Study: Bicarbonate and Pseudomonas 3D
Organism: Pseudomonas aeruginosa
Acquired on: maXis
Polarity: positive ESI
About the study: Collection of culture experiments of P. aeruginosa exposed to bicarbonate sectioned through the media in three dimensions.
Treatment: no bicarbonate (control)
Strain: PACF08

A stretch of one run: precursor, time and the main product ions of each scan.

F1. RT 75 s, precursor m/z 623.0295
moz = [207.917,313.003,314.957,316.200,346.910,352.994,364.894,393.963,395.969,411.973,413.973,414.159,426.470,433.874,455.981,470.919,471.817,477.989,478.968,497.693,505.327,540.012,541.008,543.021,590.247,609.825,617.906,623.029]
int = [32,42,41,34,44,40,43,36,42,34,30,26,56,34,60,28,29,37,31,24,37,92,37,30,25,31,40,100]

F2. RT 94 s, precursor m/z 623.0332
moz = [138.067,163.002,212.911,268.903,296.987,329.187,331.213,332.952,333.946,350.961,351.961,354.242,393.983,410.837,415.965,434.757,448.920,455.994,457.949,466.045,477.987,539.995,540.139,544.017,558.006,573.142,617.951,620.454]
int = [94,53,69,53,81,62,51,45,58,63,68,100,60,59,54,35,42,62,58,33,97,60,40,76,50,44,60,82]

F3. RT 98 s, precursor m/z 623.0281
moz = [125.992,216.976,295.099,299.121,314.947,324.819,331.940,359.239,402.423,408.812,416.853,436.773,457.017,477.998,482.057,486.778,501.122,508.831,517.667,534.830,540.005,540.712,549.180,558.836,559.016,564.286,620.825,623.029]
int = [52,29,50,39,34,41,31,34,39,30,28,34,33,37,28,31,38,31,44,49,100,44,28,34,34,29,26,55]

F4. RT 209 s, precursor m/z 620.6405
moz = [136.063,140.073,200.138,221.110,231.089,264.142,277.130,301.174,320.005,345.169,353.229,357.163,366.921,378.831,416.188,419.093,454.866,470.282,470.333,503.140,511.189,517.265,525.817,530.637,535.943,566.244,570.328,618.297]
int = [79,76,68,76,64,78,74,76,83,79,83,93,71,83,68,72,83,68,72,69,67,100,65,69,65,75,68,67]

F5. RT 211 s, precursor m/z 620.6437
moz = [189.097,234.133,240.129,251.129,271.179,301.181,316.950,334.971,353.965,365.859,374.256,381.423,409.303,414.228,421.060,447.965,454.679,498.891,502.886,512.456,522.922,528.276,531.869,544.253,596.095,598.942,604.300,617.254]
int = [74,74,70,57,65,65,86,68,66,59,58,68,76,58,85,58,95,66,57,73,100,76,69,80,78,70,76,68]

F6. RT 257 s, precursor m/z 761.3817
moz = [121.142,130.067,136.061,159.091,159.122,159.157,175.137,184.187,185.091,203.102,204.109,209.077,213.157,286.157,302.173,355.144,414.236,418.792,479.008,500.998,562.791,576.300,598.996,601.377,602.816,614.753,663.827,724.217]
int = [10,9,7,8,7,7,11,7,9,100,13,7,7,7,17,7,8,7,9,10,7,7,7,9,10,7,8,7]

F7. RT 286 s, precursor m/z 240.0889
moz = [56.044,88.877,102.049,102.942,113.059,113.962,124.987,126.045,151.126,153.060,154.074,166.070,168.077,170.045,172.083,179.060,180.070,181.063,186.843,192.070,193.076,194.084,195.090,196.092,197.107,207.058,210.949,226.076]
int = [17,17,15,12,11,15,14,16,15,17,17,10,18,11,10,19,42,14,10,9,100,80,44,10,13,13,10,13]

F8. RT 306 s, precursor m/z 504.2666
moz = [121.083,136.084,189.122,213.051,228.147,231.982,260.190,351.222,367.225,372.159,372.286,382.651,413.290,450.244,451.181,456.270,460.270,466.255,468.274,478.294,486.249,487.249,487.292,488.275,488.303,490.324,502.222,504.263]
int = [10,10,13,10,8,9,12,12,9,9,11,9,9,9,9,11,9,10,12,10,17,16,13,12,10,11,11,100]

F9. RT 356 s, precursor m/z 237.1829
moz = [48.899,56.011,79.054,111.978,122.071,130.069,136.929,138.017,140.052,140.992,152.048,154.063,156.077,163.050,167.067,168.072,170.060,179.059,179.084,180.071,181.072,192.067,193.076,194.084,195.091,196.092,207.057,222.095]
int = [8,10,13,10,10,6,9,11,11,10,8,8,9,9,6,12,7,30,7,18,9,22,54,100,31,8,17,9]

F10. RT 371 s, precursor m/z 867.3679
moz = [227.088,260.193,389.175,417.511,437.196,438.197,438.386,447.081,453.168,453.257,454.173,454.796,455.168,455.430,470.548,541.942,545.079,555.566,562.102,576.191,584.028,590.125,593.167,625.062,635.105,692.947,746.765,816.991]
int = [4,3,3,3,17,3,4,3,100,5,39,3,8,4,3,3,4,4,3,4,4,4,4,3,4,3,4,4]

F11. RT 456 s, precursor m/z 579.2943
moz = [167.983,173.039,223.204,229.141,247.166,250.185,258.087,278.856,298.204,300.260,301.141,301.178,302.141,303.140,303.188,304.925,305.243,319.230,326.218,342.169,362.165,366.224,374.133,376.250,441.209,449.788,508.415,577.342]
int = [12,14,12,12,12,14,13,12,12,13,100,13,23,17,13,12,15,12,12,12,14,13,13,17,12,12,12,21]

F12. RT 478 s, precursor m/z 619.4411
moz = [204.106,217.114,259.168,291.229,308.996,317.249,318.318,319.225,321.240,322.213,322.255,332.716,334.251,339.110,345.195,349.236,349.275,350.273,351.283,351.964,353.237,431.798,431.992,439.182,457.991,501.416,523.072,619.439]
int = [12,12,11,13,12,11,10,26,28,12,12,12,11,11,17,21,16,11,13,13,11,11,11,12,13,12,11,100]

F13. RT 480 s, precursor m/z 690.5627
moz = [54.941,202.035,244.085,247.204,252.151,257.217,277.167,293.211,305.251,315.117,319.226,320.250,321.243,325.228,331.217,336.315,345.195,350.275,361.247,361.276,363.245,363.290,390.782,392.312,393.315,406.794,426.323,444.413]
int = [9,8,9,9,8,9,8,8,8,8,20,7,25,8,8,7,7,8,8,7,9,13,8,100,45,8,8,9]

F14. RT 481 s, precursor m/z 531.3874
moz = [90.063,143.977,147.114,169.134,185.084,195.003,211.059,218.205,219.146,245.139,254.035,263.122,265.109,269.111,277.173,284.270,291.199,291.229,311.236,318.204,321.240,329.223,363.305,369.331,385.222,387.187,392.329,531.391]
int = [12,9,12,9,9,9,10,9,9,10,9,13,14,14,10,11,11,23,12,9,17,12,11,9,13,11,12,100]

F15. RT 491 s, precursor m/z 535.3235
moz = [133.029,140.038,155.051,159.124,169.046,185.084,207.213,217.123,253.269,255.228,264.272,265.154,282.282,305.217,339.190,363.297,370.336,373.215,373.303,382.251,414.208,448.133,471.291,490.283,504.327,532.395,533.365,535.324]
int = [13,13,12,12,12,13,10,10,11,11,39,11,10,13,13,16,11,12,16,12,13,11,10,10,11,23,12,100]

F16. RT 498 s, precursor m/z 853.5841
moz = [85.102,90.067,117.089,135.118,177.110,191.153,204.091,223.151,255.110,301.222,350.347,355.144,364.658,373.276,374.302,383.140,395.232,422.064,433.253,489.259,501.104,502.315,515.263,563.985,670.476,832.639,837.528,853.580]
int = [14,11,13,14,13,11,11,11,10,11,12,10,11,11,11,14,11,13,12,11,10,12,11,12,10,13,10,100]

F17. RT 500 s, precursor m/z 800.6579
moz = [184.073,213.105,238.251,247.247,252.271,253.146,253.268,264.267,265.269,321.328,327.231,328.188,353.274,356.347,387.237,391.029,398.350,411.110,442.073,505.099,532.272,590.667,602.597,603.586,606.550,620.598,621.588,782.671]
int = [98,12,14,12,13,15,14,100,15,15,12,13,13,23,17,14,13,13,13,12,13,17,34,22,15,31,19,24]

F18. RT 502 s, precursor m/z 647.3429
moz = [127.112,135.079,184.082,202.046,215.022,263.232,264.266,279.079,293.200,305.210,317.237,321.165,321.234,333.238,346.248,347.256,349.246,349.275,361.280,363.250,364.252,365.331,377.301,379.190,419.247,430.304,531.388,647.339]
int = [12,14,13,13,16,14,18,13,12,14,14,13,19,18,14,26,21,13,16,13,17,16,14,15,13,14,16,100]

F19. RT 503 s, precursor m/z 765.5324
moz = [86.096,89.057,142.946,153.087,164.013,171.135,177.108,184.076,185.079,193.045,195.067,223.205,285.273,311.089,321.211,342.258,373.236,382.367,438.337,470.277,495.363,577.532,585.476,591.538,599.545,623.511,627.547,765.538]
int = [15,16,18,18,19,13,18,55,17,13,14,14,14,14,18,14,21,17,14,15,15,15,14,29,14,14,24,100]

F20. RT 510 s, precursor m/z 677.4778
moz = [96.922,137.138,182.894,184.072,188.079,230.087,294.147,302.144,303.167,303.237,305.821,325.220,345.091,347.973,349.236,349.270,350.277,351.214,351.253,352.259,362.244,378.362,384.242,408.221,417.913,555.383,557.376,677.479]
int = [11,20,19,18,13,15,13,13,12,23,15,11,13,14,15,100,26,20,80,24,13,12,12,12,13,12,11,34]

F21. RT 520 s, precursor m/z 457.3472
moz = [79.054,88.075,107.081,130.063,135.047,147.090,153.996,166.115,171.008,181.069,191.122,193.156,209.163,225.945,235.968,249.195,256.112,259.126,313.143,323.241,324.375,359.269,361.258,439.278,454.336,454.495,455.515,457.352]
int = [18,11,11,12,17,9,8,11,12,13,11,9,12,9,11,9,10,10,9,12,13,8,11,8,12,9,13,100]

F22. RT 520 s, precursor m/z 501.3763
moz = [82.947,115.055,124.082,131.046,133.104,137.010,170.995,180.988,215.174,222.223,239.019,252.236,257.169,264.265,277.087,303.265,307.157,343.218,390.310,393.237,411.276,439.299,439.336,459.371,480.527,498.279,499.344,501.382]
int = [12,12,11,13,14,13,12,10,13,12,10,17,10,14,11,9,13,14,18,13,10,10,14,11,11,9,10,100]

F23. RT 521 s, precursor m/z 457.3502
moz = [111.042,142.946,151.077,160.084,170.182,177.163,184.079,187.118,195.172,227.130,228.264,244.101,282.901,286.304,315.099,330.981,333.242,339.318,346.189,355.219,384.227,386.236,411.244,436.478,454.491,455.336,455.503,457.351]
int = [10,10,9,8,9,7,8,9,7,8,8,8,7,8,7,8,9,7,8,8,10,7,13,8,14,7,8,100]

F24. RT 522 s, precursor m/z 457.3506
moz = [95.085,108.017,120.965,140.083,156.043,165.117,166.982,174.139,225.145,257.057,263.887,293.864,301.143,305.217,319.276,321.136,346.230,349.299,351.122,367.324,391.322,391.363,432.026,454.477,454.513,455.326,455.506,457.349]
int = [8,10,8,11,9,11,11,10,10,10,7,8,7,11,11,8,9,8,9,8,8,8,12,16,9,11,8,100]

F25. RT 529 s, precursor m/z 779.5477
moz = [86.108,124.091,139.150,146.982,171.060,176.986,184.074,185.082,192.108,204.092,259.213,268.190,299.968,353.308,361.272,429.291,540.250,561.067,570.068,575.496,577.524,591.530,683.593,715.471,721.479,776.780,777.490,779.546]
int = [25,16,16,37,15,19,96,16,13,14,14,14,14,14,16,16,14,14,15,14,14,18,14,15,19,14,18,100]

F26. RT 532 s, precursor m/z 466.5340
moz = [91.055,101.057,105.071,109.102,125.001,171.141,174.987,176.067,180.030,187.150,198.096,209.080,210.148,212.083,216.886,241.280,242.284,249.221,271.147,284.813,296.094,321.332,324.365,349.280,373.234,451.265,464.360,466.535]
int = [11,8,9,8,7,8,10,10,8,9,8,9,8,7,7,8,11,7,8,7,8,7,7,7,9,7,8,100]

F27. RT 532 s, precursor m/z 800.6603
moz = [64.045,95.089,133.088,161.139,184.073,215.098,233.829,243.235,252.272,253.281,264.269,266.284,268.131,414.443,417.292,423.270,429.353,459.309,510.942,590.596,602.590,603.590,605.608,621.595,661.619,782.640,783.653,784.589]
int = [12,13,21,13,100,15,11,11,20,15,82,17,11,11,13,11,14,12,11,23,62,41,11,16,21,16,16,13]

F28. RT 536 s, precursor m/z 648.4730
moz = [142.951,174.176,184.898,204.041,228.108,264.097,264.267,265.252,273.170,282.280,295.154,301.029,307.238,313.140,315.187,317.244,343.192,347.211,354.078,368.197,391.280,393.222,420.274,421.273,425.399,454.095,626.355,648.474]
int = [7,13,10,7,7,8,8,7,7,8,7,7,8,9,7,10,8,9,7,7,9,10,9,8,8,14,10,100]

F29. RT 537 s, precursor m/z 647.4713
moz = [85.959,134.097,175.111,186.078,208.118,236.165,249.101,253.269,277.223,287.841,293.180,329.255,332.256,333.276,334.299,336.210,347.300,362.290,369.335,376.324,378.266,379.272,383.270,403.058,415.208,521.292,566.216,647.470]
int = [7,8,9,7,7,7,8,8,7,8,7,9,7,13,9,8,7,8,8,7,7,8,8,10,8,8,9,100]

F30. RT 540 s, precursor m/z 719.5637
moz = [86.094,96.873,125.002,125.998,183.799,184.036,184.074,185.075,186.080,221.169,239.185,239.233,245.130,250.180,251.176,308.300,313.278,339.288,373.145,391.284,398.382,438.158,494.567,577.519,578.520,579.528,717.568,719.564]
int = [6,3,3,3,5,3,100,8,5,3,3,4,3,3,3,5,3,5,3,5,3,3,3,36,21,6,5,3]
